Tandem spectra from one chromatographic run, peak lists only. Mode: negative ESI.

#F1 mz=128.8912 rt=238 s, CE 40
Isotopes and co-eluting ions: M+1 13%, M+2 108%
#m/e,rel_int
128.891,100
102.988,8
61.988,3
53.896,2

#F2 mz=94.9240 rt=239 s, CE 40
#m/e,rel_int
78.958,100
94.924,32
79.956,11

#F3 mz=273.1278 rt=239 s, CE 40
#m/e,rel_int
158.978,100
130.983,69
114.988,26
159.979,15
102.988,12
159.904,11
86.993,10
273.129,10
131.984,9
157.907,8
160.976,7
61.987,6
132.980,6
158.910,5
70.998,4
80.056,4

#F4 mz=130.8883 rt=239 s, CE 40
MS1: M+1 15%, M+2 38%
#m/e,rel_int
130.888,100
102.988,11
103.989,2
115.920,2

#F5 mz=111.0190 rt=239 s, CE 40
#m/e,rel_int
111.018,100
99.378,18
80.125,18

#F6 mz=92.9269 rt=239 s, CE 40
#m/e,rel_int
92.927,100

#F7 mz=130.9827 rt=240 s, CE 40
#m/e,rel_int
102.988,100
115.920,54

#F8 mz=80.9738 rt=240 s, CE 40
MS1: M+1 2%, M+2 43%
#m/e,rel_int
58.395,100
66.532,94

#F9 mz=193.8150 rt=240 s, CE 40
#m/e,rel_int
160.841,100
158.846,10
193.816,4
74.024,3

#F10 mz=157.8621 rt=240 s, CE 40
#m/e,rel_int
130.983,100
102.988,31
61.987,25
114.988,19
86.993,18
157.863,11
70.998,9
125.872,6
131.984,6

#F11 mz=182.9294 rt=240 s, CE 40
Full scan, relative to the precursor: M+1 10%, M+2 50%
#m/e,rel_int
61.987,100
182.929,50
146.970,4

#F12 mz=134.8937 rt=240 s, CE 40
#m/e,rel_int
134.894,100
92.024,26
99.925,4

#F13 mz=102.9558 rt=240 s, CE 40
#m/e,rel_int
74.993,100
92.960,82
64.955,80

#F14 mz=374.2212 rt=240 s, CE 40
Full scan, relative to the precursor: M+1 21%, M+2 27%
#m/e,rel_int
374.221,100
80.134,62
165.028,54
50.750,51
159.370,46
54.439,46
80.145,40

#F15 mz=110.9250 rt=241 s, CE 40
#m/e,rel_int
110.925,100
111.019,84

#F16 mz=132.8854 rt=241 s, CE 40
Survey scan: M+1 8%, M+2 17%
#m/e,rel_int
132.885,100
92.024,39
107.035,7
99.924,7
115.920,6
80.052,5
80.064,5
57.963,5

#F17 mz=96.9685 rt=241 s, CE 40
#m/e,rel_int
78.958,100
79.956,10

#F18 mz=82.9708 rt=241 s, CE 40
#m/e,rel_int
73.663,100
67.738,96
80.060,78
57.846,77

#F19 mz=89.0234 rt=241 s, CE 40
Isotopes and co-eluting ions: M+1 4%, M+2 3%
#m/e,rel_int
89.023,100
71.013,3
87.008,2

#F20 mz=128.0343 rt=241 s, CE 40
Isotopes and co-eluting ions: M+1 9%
#m/e,rel_int
128.034,100
61.987,18

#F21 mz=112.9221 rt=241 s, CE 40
#m/e,rel_int
112.922,100
102.988,31
97.930,16

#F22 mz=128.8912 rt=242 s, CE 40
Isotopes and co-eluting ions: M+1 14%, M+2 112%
#m/e,rel_int
128.891,100
102.987,7
54.990,2

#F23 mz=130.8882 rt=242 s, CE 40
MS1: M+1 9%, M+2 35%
#m/e,rel_int
130.888,100
102.988,9
115.918,2
97.131,2
103.989,2
120.838,2

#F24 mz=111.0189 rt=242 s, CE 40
#m/e,rel_int
111.019,100
68.995,17
93.996,13
93.030,13

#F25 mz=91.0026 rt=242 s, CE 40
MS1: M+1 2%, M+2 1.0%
#m/e,rel_int
68.565,100

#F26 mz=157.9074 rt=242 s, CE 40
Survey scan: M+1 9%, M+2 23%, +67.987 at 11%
#m/e,rel_int
130.983,100
102.988,32
61.987,27
86.993,21
157.907,19
114.988,19
70.998,11
125.872,7
131.984,6

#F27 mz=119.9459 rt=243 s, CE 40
#m/e,rel_int
61.987,100
92.959,63
94.028,13
76.964,11
56.913,7

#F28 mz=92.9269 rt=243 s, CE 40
#m/e,rel_int
92.927,100
80.060,8
87.230,6

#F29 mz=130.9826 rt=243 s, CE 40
#m/e,rel_int
102.988,100
115.919,44

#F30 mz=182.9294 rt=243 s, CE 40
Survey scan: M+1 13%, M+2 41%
#m/e,rel_int
61.987,100
182.929,52
146.969,5

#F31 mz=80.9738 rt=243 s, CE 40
#m/e,rel_int
50.005,100
61.928,95
57.981,88

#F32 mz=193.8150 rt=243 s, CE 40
#m/e,rel_int
160.841,100
158.846,10
193.814,4

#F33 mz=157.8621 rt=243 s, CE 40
#m/e,rel_int
130.983,100
102.988,32
61.987,26
86.993,20
114.988,19
157.862,12
70.998,11
131.984,7
125.873,6

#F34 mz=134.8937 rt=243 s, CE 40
#m/e,rel_int
134.894,100
92.024,24
99.925,4
55.076,2

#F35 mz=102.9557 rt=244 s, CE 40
#m/e,rel_int
74.993,100
96.004,64
98.350,61

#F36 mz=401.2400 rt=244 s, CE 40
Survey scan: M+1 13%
#m/e,rel_int
61.987,100
114.573,6
62.637,5
60.755,5
171.242,4

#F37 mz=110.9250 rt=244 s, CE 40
#m/e,rel_int
110.924,100
81.013,15

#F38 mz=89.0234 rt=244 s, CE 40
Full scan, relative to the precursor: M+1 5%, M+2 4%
#m/e,rel_int
89.023,100
71.013,3
87.008,2

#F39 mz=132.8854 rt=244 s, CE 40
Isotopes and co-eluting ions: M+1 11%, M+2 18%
#m/e,rel_int
132.886,100
92.025,35
107.035,5
107.923,5

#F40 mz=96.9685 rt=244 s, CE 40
#m/e,rel_int
78.958,100
79.956,11
89.058,3

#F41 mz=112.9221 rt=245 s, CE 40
#m/e,rel_int
112.921,100
102.987,37
80.138,19

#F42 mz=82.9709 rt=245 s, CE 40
#m/e,rel_int
69.776,100
53.084,97

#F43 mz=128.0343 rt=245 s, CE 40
#m/e,rel_int
128.034,100
63.850,13
125.547,12
54.536,12

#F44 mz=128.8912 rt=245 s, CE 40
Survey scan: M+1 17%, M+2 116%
#m/e,rel_int
128.891,100
102.987,6
61.988,2
80.107,2
112.077,2
54.910,2

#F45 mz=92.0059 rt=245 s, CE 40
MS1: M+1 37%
#m/e,rel_int
77.579,100

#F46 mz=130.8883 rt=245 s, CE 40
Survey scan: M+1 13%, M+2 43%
#m/e,rel_int
130.888,100
102.988,7
65.975,2
103.131,2

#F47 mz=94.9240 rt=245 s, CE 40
#m/e,rel_int
78.958,100
94.924,40
79.956,7
50.985,4

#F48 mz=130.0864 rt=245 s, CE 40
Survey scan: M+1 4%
#m/e,rel_int
130.086,100
102.988,28
87.994,6
117.971,6

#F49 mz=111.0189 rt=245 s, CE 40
#m/e,rel_int
111.019,100
80.067,18
59.116,12

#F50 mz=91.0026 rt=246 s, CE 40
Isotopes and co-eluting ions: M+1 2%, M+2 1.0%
#m/e,rel_int
90.933,100

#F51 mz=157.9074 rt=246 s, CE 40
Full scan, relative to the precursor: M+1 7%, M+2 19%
#m/e,rel_int
130.983,100
102.988,37
61.987,23
157.907,18
86.993,15
114.987,14
131.984,6
70.998,6
125.872,6

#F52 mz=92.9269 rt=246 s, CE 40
#m/e,rel_int
92.927,100

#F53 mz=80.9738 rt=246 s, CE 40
#m/e,rel_int
53.092,100
57.776,88

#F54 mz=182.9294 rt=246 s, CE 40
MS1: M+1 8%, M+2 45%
#m/e,rel_int
61.987,100
182.929,52
146.969,5

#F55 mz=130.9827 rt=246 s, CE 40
#m/e,rel_int
102.988,100
115.919,35
73.042,24

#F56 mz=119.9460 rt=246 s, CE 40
#m/e,rel_int
61.987,100
92.959,76
79.397,9

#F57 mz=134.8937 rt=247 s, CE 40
#m/e,rel_int
134.894,100
92.024,23
99.926,4
80.069,2

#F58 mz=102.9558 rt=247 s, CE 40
#m/e,rel_int
72.740,100
63.568,97

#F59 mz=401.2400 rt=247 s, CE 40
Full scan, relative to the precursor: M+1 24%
#m/e,rel_int
61.987,100
303.104,5
212.007,3
391.981,3

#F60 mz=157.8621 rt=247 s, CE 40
#m/e,rel_int
130.983,100
102.988,30
61.987,22
86.993,19
114.988,18
157.862,11
70.998,10
131.983,6
125.872,6

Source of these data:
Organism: Homo sapiens
MS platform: Thermo Orbitrap Exploris 120
This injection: material: whole blood; method: negative ion mode, C18; chromatography: Reversed phase; ACQUITY UPLC BEH C18 (100 x 2.1mm,1.7um)
Project: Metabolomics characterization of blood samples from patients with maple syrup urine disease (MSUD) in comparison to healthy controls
